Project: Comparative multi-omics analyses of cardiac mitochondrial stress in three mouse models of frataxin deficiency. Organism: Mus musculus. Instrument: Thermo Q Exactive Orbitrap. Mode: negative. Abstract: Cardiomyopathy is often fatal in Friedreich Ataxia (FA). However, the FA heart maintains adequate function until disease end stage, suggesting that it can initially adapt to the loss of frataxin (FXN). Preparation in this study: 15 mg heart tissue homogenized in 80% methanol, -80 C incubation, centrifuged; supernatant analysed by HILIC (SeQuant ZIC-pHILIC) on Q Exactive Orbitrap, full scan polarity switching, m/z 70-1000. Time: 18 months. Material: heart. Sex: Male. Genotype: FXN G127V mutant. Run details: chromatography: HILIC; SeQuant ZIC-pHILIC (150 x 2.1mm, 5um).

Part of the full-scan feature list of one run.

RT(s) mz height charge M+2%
753 214.987 1.9e4 - -
754 127.004 7.6e4 - -
754 542.993 6.6e4 - -
754 117.027 6.5e4 - -
754 621.975 6.2e4 - -
754 402.994 5.7e4 - -
754 96.959 2.1e4 - -
756 203.104 9.8e4 - -
756 236.978 7.0e4 - -
756 154.975 4.8e4 - -
756 155.071 3.3e4 - -
756 238.981 2.9e4 - -
757 158.925 1.0e5 - -
757 237.988 5.7e4 - -
757 444.032 5.5e4 - -
757 139.003 4.8e4 - -
757 195.017 4.7e4 - -
757 245.006 3.3e4 - -
757 719.951 2.3e4 - -
757 190.018 2.1e4 - -
758 194.954 9.7e4 - -
758 178.940 9.6e4 - -
758 151.051 9.6e4 - -
758 143.108 5.5e4 - -
758 194.873 5.3e4 - -
758 420.021 4.7e4 - -
758 172.061 3.6e4 - -
758 404.053 2.7e4 - -
758 140.976 2.6e4 - -
758 415.845 2.6e4 - -
759 684.830 9.9e4 - -
759 134.943 9.3e4 - -
759 117.011 7.2e4 - -
759 149.024 5.2e4 - -
759 120.027 3.1e4 - -
759 181.062 2.7e4 - -
759 880.782 2.6e4 - -
761 176.928 5.6e4 - -
761 706.811 5.5e4 - -
761 152.046 4.8e4 - -
761 117.039 3.7e4 - -
761 273.038 3.2e4 - -
761 96.976 3.0e4 - -
761 428.856 2.9e4 - -
761 111.028 2.1e4 - -
761 73.233 1.0e4 - -
762 96.995 6.7e4 - -
762 96.974 6.6e4 - -
762 534.804 6.2e4 - -
762 141.019 5.3e4 - -
762 392.904 4.4e4 - -
762 782.806 4.3e4 - -
762 128.072 1.9e4 - -
763 398.886 7.0e4 - -
763 96.945 5.6e4 - -
763 338.988 4.1e4 - -
763 101.036 4.0e4 - -
763 184.986 3.8e4 - -
763 359.015 3.4e4 - -
763 496.863 2.9e4 - -
763 145.087 2.4e4 - -
763 177.940 2.1e4 - -
765 608.836 9.5e4 - -
765 261.038 7.5e4 - -
765 117.056 6.6e4 - -
765 630.818 6.2e4 - -
765 478.921 5.5e4 - -
765 624.800 3.8e4 - -
765 526.823 3.5e4 - -
765 728.794 3.4e4 - -
765 436.827 3.2e4 - -
765 576.898 3.2e4 - -
765 190.051 2.8e4 - -
765 296.895 2.4e4 - -
765 902.764 2.3e4 - -
765 397.889 2.0e4 - -
765 316.909 1.8e4 - -
765 165.055 1.7e4 - -
766 138.031 5.1e4 - -
766 804.789 3.7e4 - -
766 114.030 2.4e4 - -
766 826.770 2.3e4 - -
766 308.057 2.3e4 - -
766 190.966 2.1e4 - -
766 650.929 2.0e4 - -
766 171.030 2.0e4 - -
766 106.041 1.8e4 - -
766 330.879 1.7e4 - -
767 552.953 5.5e4 - -
767 154.026 4.0e4 - -
767 632.780 2.5e4 - -
767 185.118 2.3e4 - -
767 185.057 1.6e4 - -
767 172.025 1.6e4 - -
768 150.001 4.1e4 - -
768 128.039 3.1e4 - -
768 171.139 2.7e4 - -
768 289.115 2.3e4 - -
768 204.030 1.9e4 - -
768 128.018 1.9e4 - -
768 156.001 1.6e4 - -
768 112.056 1.5e4 - -
768 89.044 1.5e4 - -
768 241.012 1.5e4 - -
770 574.935 7.7e4 - -
770 137.940 6.5e4 - -
770 159.965 2.9e4 - -
770 199.170 2.9e4 - -
770 144.981 1.8e4 - -
770 119.976 1.7e4 - -
770 160.025 1.5e4 - -
771 326.110 8.7e4 - -
771 476.958 8.7e4 - -
771 178.884 3.9e4 - -
771 194.900 3.5e4 - -
771 672.912 3.1e4 - -
771 172.098 2.4e4 - -
771 694.894 2.3e4 - -
771 162.077 2.0e4 - -
771 770.888 1.9e4 - -
771 204.999 1.8e4 - -
771 119.039 1.7e4 - -
771 125.047 1.6e4 - -
771 186.040 1.4e4 - -
771 125.061 1.4e4 - -
772 519.052 8.8e4 - -
772 137.986 5.7e4 - -
772 596.917 2.3e4 - -
772 198.893 2.1e4 - -
772 176.046 1.9e4 - -
772 431.035 1.3e4 - -
774 149.989 2.2e4 - -
774 304.991 2.1e4 - -
774 177.034 1.9e4 - -
774 158.126 1.7e4 - -
774 455.979 1.7e4 - -
775 96.960 3.0e4 - -
775 109.000 1.9e4 - -
775 358.948 1.8e4 - -
775 183.066 1.6e4 - -
776 136.999 9.6e4 - -
776 116.983 4.3e4 - -
776 119.039 1.9e4 - -
776 341.025 1.6e4 - -
776 498.940 1.5e4 - -
776 109.007 1.4e4 - -
776 792.869 1.4e4 - -
776 205.035 1.3e4 - -
777 170.997 4.1e4 - -
777 629.134 3.2e4 - -
777 330.870 2.4e4 - -
777 177.047 2.1e4 - -
777 92.034 1.7e4 - -
777 201.113 1.3e4 - -
779 197.895 6.9e4 - -
779 289.033 6.8e4 - -
779 378.981 5.2e4 - -
779 387.010 3.3e4 - -
779 314.019 3.3e4 - -
779 168.067 2.4e4 - -
779 96.987 2.2e4 - -
779 188.056 2.1e4 - -
779 276.936 2.1e4 - -
779 428.846 2.0e4 - -
779 106.041 1.5e4 - -
779 89.002 1.5e4 - -
779 193.062 1.2e4 - -
780 198.918 7.3e4 - -
780 240.018 2.9e4 - -
780 250.003 2.4e4 - -
780 236.902 1.9e4 - -
780 296.894 1.4e4 - -
780 327.114 1.3e4 - -
781 532.842 7.3e4 - -
781 198.959 3.1e4 - -
781 177.048 2.2e4 - -
781 164.994 1.8e4 - -
781 143.054 1.5e4 - -
781 454.838 1.4e4 - -
783 168.030 4.6e4 - -
783 210.008 4.0e4 - -
783 554.823 3.0e4 - -
783 456.846 2.6e4 - -
783 112.987 2.0e4 - -
783 155.010 1.9e4 - -
783 216.088 1.6e4 - -
783 221.984 1.4e4 - -
783 114.030 1.3e4 - -
783 436.840 1.3e4 - -
783 238.910 1.3e4 - -
784 136.891 2.0e4 - -
784 205.025 1.9e4 - -
784 169.025 1.7e4 - -
784 523.058 1.6e4 - -
784 118.030 1.5e4 - -
784 191.046 1.3e4 - -
784 197.045 1.3e4 - -
785 336.887 9.4e4 - -
785 425.081 5.1e4 - -
785 128.030 2.9e4 - -
785 652.799 2.5e4 - -
785 160.061 1.8e4 - -
785 232.902 1.5e4 - -
787 154.928 2.8e4 - -
787 434.851 2.5e4 - -
787 686.122 2.0e4 - -
787 139.023 1.9e4 - -
787 135.056 1.9e4 - -
787 149.036 1.8e4 - -
787 89.046 1.5e4 - -
787 177.055 1.3e4 - -
788 434.864 8.8e4 - -
788 129.970 1.9e4 - -
788 201.136 1.9e4 - -
788 534.818 1.9e4 - -
788 342.557 1.7e4 - -
789 101.061 5.7e4 - -
789 132.996 4.1e4 - -
789 128.030 2.7e4 - -
789 128.010 2.4e4 - -
791 372.932 4.7e4 - -
791 274.955 3.9e4 - -
791 238.976 3.5e4 - -
791 180.041 1.5e4 - -
792 133.005 8.7e4 - -
792 133.024 7.3e4 - -
792 232.939 5.2e4 - -
792 139.004 5.1e4 - -
792 115.007 2.4e4 - -
792 132.643 2.3e4 - -
792 175.051 2.2e4 - -
792 145.041 2.1e4 - -
792 133.387 1.7e4 - -
792 125.900 1.7e4 - -
792 143.021 1.7e4 - -
792 137.043 1.7e4 - -
793 154.014 8.4e4 - -
793 179.045 4.8e4 - -
793 470.909 4.2e4 - -
793 139.040 3.4e4 - -
793 126.056 3.1e4 - -
793 154.996 2.6e4 - -
793 119.025 2.6e4 - -
793 163.051 2.5e4 - -
793 350.938 2.0e4 - -
793 140.071 1.9e4 - -
793 121.004 1.8e4 - -
793 249.061 1.6e4 - -
793 366.914 1.4e4 - -
794 350.950 1.1e5 - -
794 290.981 5.0e4 - -
794 352.926 3.1e4 - -
794 230.982 2.9e4 - -
794 267.036 2.5e4 - -
794 408.976 2.3e4 - -
794 161.006 2.1e4 - -
794 331.947 1.9e4 - -
794 169.098 1.8e4 - -
794 118.030 1.6e4 - -
796 386.969 8.8e4 - -
796 112.015 4.0e4 - -
796 133.225 2.9e4 - -
796 236.999 2.4e4 - -
796 191.035 2.0e4 - -
796 153.067 1.9e4 - -
796 128.018 1.7e4 - -
797 117.008 4.1e4 - -
797 132.805 3.9e4 - -
797 215.017 3.7e4 - -
797 349.022 3.5e4 - -
797 148.040 2.9e4 - -
797 172.098 2.5e4 - -
797 118.005 2.1e4 - -
797 216.088 1.8e4 - -
797 134.943 1.6e4 - -
797 492.890 1.5e4 - -
798 168.991 1.1e5 - -
798 460.028 6.3e4 - -
798 415.026 4.0e4 - -
798 133.025 3.9e4 - -
798 482.009 3.9e4 - -
798 175.025 3.5e4 - -
798 121.041 2.7e4 - -
798 215.005 2.6e4 - -
798 685.005 2.5e4 - -
798 384.033 2.4e4 - -
798 144.045 2.2e4 - -
798 256.236 2.2e4 - -
798 133.040 2.2e4 - -
798 394.047 1.6e4 - -
800 114.999 2.4e4 - -
800 236.988 2.0e4 - -
800 513.002 1.9e4 - -
800 615.085 1.8e4 - -
800 131.054 1.8e4 - -
800 114.030 1.7e4 - -
800 141.039 1.6e4 - -
800 106.041 1.6e4 - -
800 206.046 1.6e4 - -
801 188.056 1.6e4 - -
801 89.046 1.6e4 - -
801 535.037 1.5e4 - -
801 183.041 1.4e4 - -
802 476.958 1.1e5 - -
802 622.080 5.7e4 - -
802 574.936 4.6e4 - -
802 596.918 2.9e4 - -
802 536.068 2.6e4 - -
802 227.202 2.2e4 - -
802 429.020 2.0e4 - -
802 111.045 1.9e4 - -
802 303.012 1.8e4 - -
802 201.113 1.5e4 - -
802 113.027 1.3e4 - -
802 145.025 1.3e4 - -
803 281.004 3.0e4 - -
803 76.012 2.4e4 - -
803 617.028 2.2e4 - -
803 110.001 2.0e4 - -
803 127.076 1.8e4 - -
803 171.030 1.6e4 - -
803 119.039 1.6e4 - -
803 173.118 1.5e4 - -
803 209.057 1.2e4 - -
805 454.976 6.8e4 - -
805 133.056 2.6e4 - -
805 128.040 2.5e4 - -
805 177.048 2.4e4 - -
805 152.072 2.0e4 - -
805 117.075 1.9e4 - -
805 212.980 1.7e4 - -
805 195.041 1.6e4 - -
805 115.023 1.5e4 - -
805 138.067 1.3e4 - -
805 168.041 1.2e4 - -
806 541.034 4.7e4 - -
806 639.011 4.7e4 - -
806 199.001 3.5e4 - -
806 567.052 3.1e4 - -
806 736.987 2.5e4 - -
806 758.968 2.1e4 - -
806 587.029 1.9e4 - -
806 163.061 1.7e4 - -
807 341.025 9.5e4 - -
807 358.948 7.3e4 - -
807 416.966 2.8e4 - -
807 182.997 2.6e4 - -
807 109.008 1.4e4 - -
807 97.041 1.3e4 - -
807 694.892 1.2e4 - -
807 144.992 1.1e4 - -
809 387.081 4.0e4 - -
809 498.940 3.3e4 - -
809 197.895 2.4e4 - -
809 431.035 1.7e4 - -
809 166.054 1.6e4 - -
809 197.045 1.5e4 - -
809 172.025 1.5e4 - -
809 185.045 1.4e4 - -
810 467.044 3.5e4 - -
810 314.019 3.2e4 - -
810 150.001 3.2e4 - -
810 349.054 2.6e4 - -
810 274.872 2.1e4 - -
810 96.966 1.8e4 - -
810 143.054 1.6e4 - -
811 296.008 3.5e4 - -
811 170.997 2.1e4 - -
811 334.880 1.7e4 - -
811 316.981 1.7e4 - -
811 308.057 1.6e4 - -
813 165.019 9.8e4 - -
813 233.030 1.9e4 - -
813 400.963 1.5e4 - -
814 254.913 5.2e4 - -
814 742.068 3.5e4 - -
814 198.959 2.3e4 - -
814 280.013 1.8e4 - -
814 114.030 1.8e4 - -
814 485.097 1.5e4 - -
814 171.041 1.4e4 - -
814 456.847 1.4e4 - -
814 191.046 1.3e4 - -
815 298.931 4.7e4 - -
815 110.044 1.6e4 - -
815 121.004 1.4e4 - -
815 108.996 1.3e4 - -
815 109.008 1.2e4 - -
817 263.475 6.9e4 - -
817 254.959 4.5e4 - -
817 157.062 2.4e4 - -
817 527.970 2.1e4 - -
817 176.046 1.7e4 - -
817 236.948 1.6e4 - -
817 164.957 9.7e3 - -
818 293.486 4.4e4 - -
818 587.979 3.7e4 - -
818 238.910 1.7e4 - -
819 316.044 1.2e4 - -
819 89.028 1.1e4 - -
